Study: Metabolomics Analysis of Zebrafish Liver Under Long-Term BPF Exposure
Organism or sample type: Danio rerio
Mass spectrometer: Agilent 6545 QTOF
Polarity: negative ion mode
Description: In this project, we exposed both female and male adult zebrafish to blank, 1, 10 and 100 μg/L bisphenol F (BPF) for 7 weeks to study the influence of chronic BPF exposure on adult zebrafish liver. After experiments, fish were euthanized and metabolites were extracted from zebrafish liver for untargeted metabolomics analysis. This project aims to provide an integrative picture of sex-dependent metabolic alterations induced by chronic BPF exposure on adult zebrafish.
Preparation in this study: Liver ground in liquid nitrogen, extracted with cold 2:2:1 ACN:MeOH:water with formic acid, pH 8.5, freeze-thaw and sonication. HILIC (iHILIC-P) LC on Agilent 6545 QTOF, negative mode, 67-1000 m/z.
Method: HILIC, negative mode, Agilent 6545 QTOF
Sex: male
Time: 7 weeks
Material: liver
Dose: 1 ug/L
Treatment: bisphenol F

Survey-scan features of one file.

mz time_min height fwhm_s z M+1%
171.1 3.05 2.8e2 17 - -
105.9 3.10 3.0e2 19 - -
210.9 3.10 3.0e2 11 - -
81.0 3.14 3.0e2 22 - -
106.0 3.15 2.3e2 6 - -
256.2 3.17 2.9e2 8 - -
256.2 3.30 2.9e2 10 - -
485.1 3.32 2.7e2 12 - -
105.9 3.37 3.0e2 8 - -
117.0 3.38 2.7e2 14 - -
93.0 3.43 2.7e2 17 - -
81.0 3.50 2.9e2 5 - -
147.0 3.57 2.8e2 5 - -
85.0 3.62 3.1e2 10 - -
195.9 3.67 3.1e2 13 - -
229.1 3.82 2.7e2 11 - -
71.0 3.88 2.6e2 7 - -
173.0 4.00 2.5e2 17 - -
384.2 4.10 3.0e2 5 - -
966.0 4.15 2.7e2 14 - -
204.1 4.16 2.9e2 7 - -
105.9 4.21 2.7e2 9 - -
141.0 4.30 3.1e2 29 - -
297.2 4.43 2.4e2 6 - -
105.9 4.56 2.9e2 7 - -
325.2 4.63 2.7e2 4 - -
102.1 4.68 2.8e2 7 - -
138.0 4.79 2.6e2 8 - -
132.9 4.96 2.5e2 5 - -
143.1 5.04 2.7e2 6 - -
560.9 5.16 2.7e2 6 - -
101.1 5.37 2.8e2 7 - -
123.9 5.46 3.1e2 16 - -
195.9 5.54 2.6e2 11 - -
101.1 5.67 2.8e2 11 - -
325.2 5.82 2.6e2 7 - -
229.0 5.87 2.7e2 9 - -
547.2 5.90 3.0e2 5 - -
173.0 5.95 2.7e2 15 - -
85.0 5.97 3.0e2 4 - -
81.0 6.30 3.0e2 27 - -
196.0 6.32 2.7e2 8 - -
85.0 6.50 2.8e2 13 - -
286.1 6.60 3.1e2 6 - -
221.1 6.85 3.0e2 6 - -
85.0 6.97 3.0e2 17 - -
121.0 7.03 2.9e2 12 - -
168.0 7.10 3.0e2 6 - -
272.9 7.28 2.9e2 6 - -
87.0 7.31 2.7e2 16 - -
425.1 7.46 3.0e2 5 - -
87.0 7.51 2.8e2 12 - -
124.0 7.53 2.8e2 6 - -
85.0 7.56 2.6e2 9 - -
254.9 7.61 3.0e2 7 - -
196.9 7.61 2.8e2 6 - -
157.1 7.88 3.1e2 22 - -
143.1 7.88 3.0e2 20 - -
85.0 7.93 2.7e2 10 - -
143.1 8.29 3.0e2 29 - -
155.0 8.31 2.7e2 8 - -
293.2 8.31 2.6e2 6 - -
81.0 8.66 2.6e2 8 - -
97.0 8.69 3.0e2 6 - -
143.1 8.79 2.7e2 8 - -
81.0 8.87 2.9e2 9 - -
294.9 8.97 2.8e2 10 - -
166.1 9.02 2.7e2 9 - -
157.1 9.19 2.6e2 8 - -
121.0 9.25 3.0e2 4 - -
188.9 9.25 2.8e2 9 - -
143.1 9.42 2.9e2 20 - -
107.9 9.50 2.7e2 5 - -
157.1 9.57 2.7e2 12 - -
560.9 9.82 2.3e2 7 - -
143.1 10.35 2.4e2 7 - -
145.0 10.53 2.4e2 6 - -
133.0 10.61 2.9e2 22 - -
157.0 10.63 2.3e2 11 - -
107.9 10.76 2.6e2 9 - -
191.0 10.95 2.8e2 10 - -
143.1 10.98 2.9e2 11 - -
81.0 11.04 2.4e2 6 - -
560.9 11.31 2.9e2 15 - -
250.0 11.56 2.7e2 23 - -
560.9 11.56 2.7e2 21 - -
194.9 12.70 2.8e2 17 - -
115.1 12.70 2.6e2 7 - -
143.1 12.93 2.3e2 8 - -
107.9 13.00 3.1e2 6 - -
89.0 13.00 2.8e2 31 - -
107.9 13.35 2.4e2 9 - -
293.2 13.37 3.0e2 17 - -
133.0 13.48 2.9e2 14 - -
81.0 13.60 2.4e2 12 - -
143.1 13.70 2.5e2 9 - -
89.0 13.88 2.7e2 7 - -
81.0 14.29 2.9e2 8 - -
115.1 14.29 2.8e2 7 - -
325.0 16.07 2.9e2 9 - -
103.0 16.32 3.0e2 22 - -
445.0 16.35 3.1e2 30 - -
325.0 16.59 2.9e2 21 - -
103.0 16.72 2.9e2 10 - -
491.0 16.85 2.9e2 28 - -
325.0 16.87 2.9e2 21 - -
246.0 17.14 2.7e2 9 - -
183.0 17.32 2.6e2 7 - -
196.0 17.80 2.8e2 13 - -
85.0 17.90 2.3e2 6 - -
95.0 17.95 2.6e2 9 - -
95.0 18.22 3.0e2 10 - -
183.0 18.29 3.0e2 10 - -
246.0 18.47 3.0e2 19 - -
95.0 18.72 2.4e2 9 - -
246.0 18.85 2.8e2 13 - -
246.0 19.22 3.0e2 10 - -
95.0 19.24 2.7e2 28 - -
325.0 19.42 2.6e2 12 - -
957.0 19.46 2.4e2 10 - -
246.0 19.51 2.5e2 6 - -
95.0 19.77 2.7e2 7 - -
183.0 19.89 2.5e2 10 - -
325.0 19.97 2.4e2 8 - -
957.0 20.22 2.6e2 8 - -
103.0 20.39 3.1e2 18 - -
129.0 20.81 2.5e2 9 - -
491.0 20.97 3.0e2 9 - -
281.0 20.99 3.1e2 24 - -
325.0 21.29 3.1e2 34 - -
265.0 21.41 2.9e2 9 - -
491.0 21.57 2.9e2 17 - -
957.0 21.64 2.6e2 5 - -
246.0 21.89 2.8e2 13 - -
325.0 22.04 2.9e2 18 - -
491.0 22.12 2.6e2 19 - -
129.0 22.21 2.7e2 9 - -
491.0 22.24 2.8e2 8 - -
325.0 22.48 3.0e2 20 - -
491.0 22.53 3.0e2 5 - -
246.0 22.54 3.0e2 14 - -
957.0 22.58 2.9e2 8 - -
196.0 22.78 2.8e2 10 - -
85.0 22.84 2.8e2 16 - -
495.0 22.94 2.3e2 6 - -
95.0 23.59 2.7e2 21 - -
957.0 23.71 2.5e2 6 - -
85.0 23.81 3.0e2 15 - -
